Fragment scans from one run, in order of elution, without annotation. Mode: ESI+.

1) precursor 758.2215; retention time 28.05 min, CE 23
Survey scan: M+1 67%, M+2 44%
mz | Relative
630.696 | 50
503.107 | 536
457.084 | 44
440.965 | 52
429.089 | 649
415.036 | 417
359.029 | 357
355.070 | 426
341.017 | 88
299.061 | 1000
295.104 | 65
281.051 | 344
239.095 | 190
225.043 | 51
221.085 | 179
167.055 | 104
149.045 | 128
132.013 | 48
132.007 | 46
107.967 | 48
89.094 | 48
80.948 | 47

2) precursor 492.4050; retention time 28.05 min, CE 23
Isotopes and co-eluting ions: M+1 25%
mz | Relative
324.281 | 550
202.089 | 1000
112.988 | 533
70.094 | 505

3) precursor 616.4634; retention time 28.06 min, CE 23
mz | Relative
482.107 | 869
410.878 | 854
353.673 | 930
339.207 | 994
249.171 | 827
163.888 | 1000
134.136 | 930
88.920 | 902

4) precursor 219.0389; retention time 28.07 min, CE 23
mz | Relative
219.038 | 1000
202.090 | 287
202.066 | 232
108.881 | 121
88.978 | 150
84.897 | 159
77.888 | 124

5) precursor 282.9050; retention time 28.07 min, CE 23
mz | Relative
194.034 | 849
177.058 | 1000
154.071 | 970
112.892 | 890
75.091 | 857

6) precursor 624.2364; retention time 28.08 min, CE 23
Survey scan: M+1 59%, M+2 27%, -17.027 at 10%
mz | Relative
535.831 | 970
472.746 | 846
411.915 | 804
405.873 | 919
261.292 | 1000
214.929 | 754
177.833 | 742
165.853 | 870

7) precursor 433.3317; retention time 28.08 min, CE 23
mz | Relative
266.775 | 912
111.847 | 950
97.092 | 1000
90.867 | 911
80.083 | 938
74.006 | 892

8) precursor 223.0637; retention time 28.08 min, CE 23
mz | Relative
223.064 | 1000
202.089 | 586
175.190 | 356
138.831 | 339
134.010 | 390
79.924 | 309
77.876 | 358

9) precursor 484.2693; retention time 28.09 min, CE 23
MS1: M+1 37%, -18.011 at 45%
mz | Relative
484.273 | 1000
324.142 | 352
228.965 | 539
217.972 | 312
173.947 | 331

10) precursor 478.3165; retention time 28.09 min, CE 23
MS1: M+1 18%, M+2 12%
mz | Relative
386.058 | 1000
236.282 | 804
205.804 | 839
54.059 | 839

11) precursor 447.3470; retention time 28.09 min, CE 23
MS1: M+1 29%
mz | Relative
429.145 | 720
403.091 | 432
402.041 | 540
386.105 | 484
380.267 | 442
342.340 | 439
315.130 | 397
228.966 | 1000
147.879 | 423
75.954 | 427
67.881 | 483
55.069 | 440

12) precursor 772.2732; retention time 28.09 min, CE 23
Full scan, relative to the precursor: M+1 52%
mz | Relative
697.807 | 514
689.763 | 503
682.438 | 465
668.350 | 554
651.077 | 505
624.269 | 551
606.843 | 481
590.851 | 530
491.699 | 527
202.089 | 1000
191.220 | 492
152.080 | 568
80.948 | 894

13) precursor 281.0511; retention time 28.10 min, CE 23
mz | Relative
281.051 | 1000
232.925 | 258
204.849 | 323
148.001 | 255
132.875 | 246
92.078 | 236
76.936 | 251
73.099 | 249
58.035 | 285

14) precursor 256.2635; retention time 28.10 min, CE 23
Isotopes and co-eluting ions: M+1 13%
mz | Relative
256.263 | 1000

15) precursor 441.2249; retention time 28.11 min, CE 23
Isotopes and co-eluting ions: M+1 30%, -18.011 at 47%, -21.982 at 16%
mz | Relative
441.224 | 1000
228.965 | 38
203.902 | 26
78.040 | 29

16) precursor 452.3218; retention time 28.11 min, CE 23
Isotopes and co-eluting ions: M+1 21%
mz | Relative
445.823 | 1000
367.678 | 867
319.363 | 968
237.114 | 920
178.181 | 807
150.033 | 861
81.046 | 898

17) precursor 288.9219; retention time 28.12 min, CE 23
mz | Relative
220.936 | 588
210.205 | 669
169.092 | 568
115.061 | 532
90.977 | 1000
72.914 | 514

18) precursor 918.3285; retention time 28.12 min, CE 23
mz | Relative
827.028 | 533
795.412 | 449
683.305 | 456
401.380 | 424
343.915 | 452
282.939 | 479
228.962 | 457
202.089 | 1000

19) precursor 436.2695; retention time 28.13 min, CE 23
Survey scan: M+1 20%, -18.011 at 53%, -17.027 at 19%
mz | Relative
320.363 | 888
318.958 | 997
196.862 | 1000
170.957 | 886
74.966 | 763

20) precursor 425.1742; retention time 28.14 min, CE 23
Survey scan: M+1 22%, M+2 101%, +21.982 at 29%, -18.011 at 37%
mz | Relative
425.175 | 1000
220.260 | 217
190.888 | 210
146.915 | 252
75.979 | 233
64.992 | 217

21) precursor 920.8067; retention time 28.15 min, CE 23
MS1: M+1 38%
mz | Relative
712.025 | 714
677.860 | 721
326.791 | 904
320.894 | 723
202.089 | 1000

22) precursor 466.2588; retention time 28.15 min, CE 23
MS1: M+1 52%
mz | Relative
386.436 | 1000
339.621 | 846
288.618 | 774
232.597 | 917
146.362 | 815
111.470 | 842
102.686 | 807
86.975 | 922
61.754 | 867
50.173 | 800

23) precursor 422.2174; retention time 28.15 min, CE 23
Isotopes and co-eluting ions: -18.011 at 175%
mz | Relative
336.006 | 875
227.194 | 835
117.127 | 888
96.983 | 1000

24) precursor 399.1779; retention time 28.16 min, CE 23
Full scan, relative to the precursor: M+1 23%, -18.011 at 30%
mz | Relative
399.178 | 1000
352.004 | 17
307.152 | 16
236.988 | 14
228.971 | 22
200.782 | 16
198.964 | 14
84.042 | 17
68.897 | 17
60.982 | 18

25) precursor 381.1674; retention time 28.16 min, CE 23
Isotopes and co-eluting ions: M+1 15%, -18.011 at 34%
mz | Relative
381.167 | 1000
295.914 | 47
205.110 | 42
202.089 | 79
183.861 | 47
146.145 | 43
122.064 | 48

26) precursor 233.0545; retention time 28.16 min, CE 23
mz | Relative
233.055 | 1000
228.969 | 129
140.578 | 107
133.954 | 111
127.676 | 101
118.472 | 98
116.447 | 110
94.596 | 120
90.792 | 112
85.340 | 146
75.659 | 108
66.488 | 101
62.697 | 99

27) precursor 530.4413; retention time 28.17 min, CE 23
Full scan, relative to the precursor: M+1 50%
mz | Relative
416.067 | 859
277.302 | 862
246.167 | 1000
167.206 | 938
166.847 | 850
118.967 | 884
116.917 | 819
96.965 | 909

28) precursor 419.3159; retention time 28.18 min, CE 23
mz | Relative
398.869 | 551
386.373 | 625
202.089 | 1000
170.804 | 532
162.177 | 578
88.978 | 976
84.034 | 523

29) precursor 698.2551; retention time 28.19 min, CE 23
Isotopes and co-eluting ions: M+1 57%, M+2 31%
mz | Relative
220.079 | 875
213.809 | 943
179.782 | 861
117.907 | 1000
106.911 | 842
94.971 | 812
88.015 | 862

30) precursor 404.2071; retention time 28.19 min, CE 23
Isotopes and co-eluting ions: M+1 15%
mz | Relative
343.025 | 814
319.960 | 983
306.120 | 809
228.963 | 921
174.963 | 763
89.860 | 729
88.978 | 1000
52.058 | 821

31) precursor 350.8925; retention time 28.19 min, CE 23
mz | Relative
311.945 | 442
234.754 | 436
229.966 | 427
223.154 | 501
202.090 | 1000
124.972 | 496
75.005 | 454
52.029 | 506

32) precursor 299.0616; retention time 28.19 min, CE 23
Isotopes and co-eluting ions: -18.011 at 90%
mz | Relative
299.062 | 1000
285.803 | 830
283.058 | 710
225.126 | 825
136.899 | 586
67.013 | 578
61.957 | 685

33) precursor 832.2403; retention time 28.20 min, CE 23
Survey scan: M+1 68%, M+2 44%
mz | Relative
429.090 | 168
415.037 | 154
359.028 | 163
355.092 | 92
355.070 | 1000
299.062 | 268
281.051 | 168
239.095 | 191
233.811 | 76
228.968 | 93
225.042 | 90
222.087 | 69
221.085 | 72
96.877 | 71

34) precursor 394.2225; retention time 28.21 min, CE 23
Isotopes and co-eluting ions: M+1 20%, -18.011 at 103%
mz | Relative
315.299 | 788
255.112 | 723
237.797 | 808
88.978 | 1000
80.912 | 865

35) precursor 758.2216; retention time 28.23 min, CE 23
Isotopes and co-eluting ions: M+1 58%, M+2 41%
mz | Relative
758.219 | 69
666.392 | 57
503.108 | 498
429.089 | 579
415.037 | 312
359.029 | 283
355.070 | 528
341.018 | 143
299.082 | 78
299.062 | 1000
297.699 | 59
295.104 | 81
281.051 | 385
239.095 | 190
225.043 | 86
221.085 | 144
202.089 | 98
167.056 | 131
149.045 | 153
88.978 | 54

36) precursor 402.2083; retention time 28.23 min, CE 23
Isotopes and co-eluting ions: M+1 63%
mz | Relative
278.992 | 532
236.748 | 472
228.966 | 555
205.023 | 632
202.089 | 1000
160.175 | 451
54.920 | 490
54.041 | 536

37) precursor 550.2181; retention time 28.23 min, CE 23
mz | Relative
310.837 | 913
170.009 | 1000
148.151 | 914
148.089 | 984

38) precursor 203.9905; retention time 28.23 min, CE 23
mz | Relative
203.991 | 1000
202.078 | 870
176.995 | 132
168.044 | 143
134.891 | 135
45.970 | 138

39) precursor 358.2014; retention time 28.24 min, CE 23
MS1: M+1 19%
mz | Relative
358.202 | 193
341.986 | 172
246.178 | 167
203.081 | 205
202.077 | 1000
197.861 | 157
192.834 | 145
183.017 | 163
140.986 | 170
117.873 | 171
88.978 | 175
66.988 | 166

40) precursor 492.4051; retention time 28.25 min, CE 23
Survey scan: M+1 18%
mz | Relative
202.078 | 1000
190.185 | 146
135.938 | 153
120.881 | 148
99.987 | 163
88.978 | 155
87.982 | 167
58.959 | 142

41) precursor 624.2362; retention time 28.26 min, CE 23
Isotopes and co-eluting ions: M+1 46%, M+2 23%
mz | Relative
237.877 | 210
203.082 | 311
202.078 | 1000
116.044 | 231
69.964 | 252

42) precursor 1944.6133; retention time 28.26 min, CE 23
mz | Relative
1682.193 | 228
1543.165 | 228
1179.727 | 217
814.664 | 190
563.459 | 230
313.231 | 185
208.462 | 199
202.078 | 1000
166.756 | 210
166.466 | 218
163.635 | 186
159.103 | 222

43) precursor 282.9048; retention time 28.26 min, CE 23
mz | Relative
269.142 | 188
263.301 | 159
253.080 | 171
202.077 | 1000
71.925 | 176
55.030 | 165

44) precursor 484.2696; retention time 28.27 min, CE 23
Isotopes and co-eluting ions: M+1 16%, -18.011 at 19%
mz | Relative
484.274 | 221
228.965 | 223
214.749 | 152
202.078 | 1000
153.843 | 151
71.096 | 163

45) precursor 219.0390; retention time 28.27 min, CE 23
mz | Relative
219.038 | 1000
202.078 | 971
183.890 | 161
129.985 | 144
90.070 | 156
82.915 | 136

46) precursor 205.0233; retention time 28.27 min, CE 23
mz | Relative
205.023 | 1000
202.078 | 480
188.074 | 99
88.978 | 127

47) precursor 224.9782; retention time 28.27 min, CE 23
mz | Relative
224.978 | 473
221.024 | 202
203.081 | 174
202.077 | 1000
202.067 | 152
167.861 | 158
107.878 | 183
60.948 | 149

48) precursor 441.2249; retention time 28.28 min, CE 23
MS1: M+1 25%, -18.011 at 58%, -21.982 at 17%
mz | Relative
441.225 | 1000
431.814 | 50
372.959 | 43
205.087 | 39

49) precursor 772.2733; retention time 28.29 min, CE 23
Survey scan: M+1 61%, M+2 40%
mz | Relative
755.015 | 489
735.496 | 523
712.258 | 447
468.733 | 555
251.272 | 415
202.089 | 1000
172.926 | 503
165.013 | 489
80.949 | 435

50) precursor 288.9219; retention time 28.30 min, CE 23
mz | Relative
251.371 | 939
245.579 | 739
206.317 | 749
167.542 | 838
91.561 | 878
86.929 | 903
85.719 | 905
81.440 | 1000
66.426 | 840
59.170 | 828

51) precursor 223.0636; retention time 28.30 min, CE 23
mz | Relative
223.064 | 1000
118.885 | 235
68.920 | 265
66.008 | 265
56.969 | 264

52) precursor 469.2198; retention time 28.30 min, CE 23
mz | Relative
469.220 | 1000
389.791 | 252
328.213 | 257
269.148 | 295
181.937 | 271
85.098 | 252
75.904 | 307
66.017 | 244

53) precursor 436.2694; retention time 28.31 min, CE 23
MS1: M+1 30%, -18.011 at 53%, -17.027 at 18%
mz | Relative
289.726 | 635
257.977 | 690
228.965 | 1000
198.093 | 721
186.035 | 612

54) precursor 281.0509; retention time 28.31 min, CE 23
mz | Relative
281.051 | 288
228.967 | 1000
173.101 | 160
166.956 | 176
121.960 | 178
80.105 | 184
57.087 | 206

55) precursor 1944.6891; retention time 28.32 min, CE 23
mz | Relative
1855.608 | 861
1814.583 | 859
834.851 | 902
784.546 | 1000
530.768 | 873
326.262 | 866
277.885 | 791
202.342 | 752
164.868 | 750
151.370 | 842

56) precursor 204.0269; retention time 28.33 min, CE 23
mz | Relative
204.027 | 1000
182.991 | 107
156.166 | 90
59.930 | 99

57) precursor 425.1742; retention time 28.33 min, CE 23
mz | Relative
425.175 | 1000
152.778 | 276
129.202 | 214
79.373 | 252
66.732 | 206
64.836 | 225
61.054 | 195
55.380 | 221

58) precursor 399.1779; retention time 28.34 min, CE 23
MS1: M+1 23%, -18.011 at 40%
mz | Relative
399.177 | 1000
217.043 | 21
100.042 | 20
67.012 | 19

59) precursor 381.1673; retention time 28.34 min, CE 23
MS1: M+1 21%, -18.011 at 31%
mz | Relative
381.167 | 1000
228.962 | 70
147.175 | 53
140.971 | 53
134.999 | 51
98.895 | 47

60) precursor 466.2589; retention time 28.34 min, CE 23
mz | Relative
242.582 | 594
228.964 | 603
202.089 | 1000
131.548 | 552
93.231 | 579
73.275 | 673
53.756 | 635

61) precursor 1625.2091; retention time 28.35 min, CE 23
mz | Relative
998.356 | 1000
364.809 | 990
292.294 | 944
156.499 | 981

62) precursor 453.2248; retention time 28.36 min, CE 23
mz | Relative
453.226 | 1000
397.672 | 320
369.866 | 394
228.965 | 459
172.181 | 319
143.897 | 326
132.134 | 310
101.135 | 314
95.114 | 366

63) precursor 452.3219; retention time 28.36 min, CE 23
mz | Relative
386.669 | 861
177.791 | 934
173.480 | 901
172.718 | 886
132.318 | 901
92.126 | 916
84.534 | 1000
80.536 | 866
72.783 | 915
50.870 | 899

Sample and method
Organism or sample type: Homo sapiens
MS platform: Thermo Orbitrap Exploris 240
This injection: time: 48 hours post infection; material: cultured fibroblast cells; strain: HFF-hTERT fibroblasts; treatment: HCMV infection (TB40/E-GFP)
Study: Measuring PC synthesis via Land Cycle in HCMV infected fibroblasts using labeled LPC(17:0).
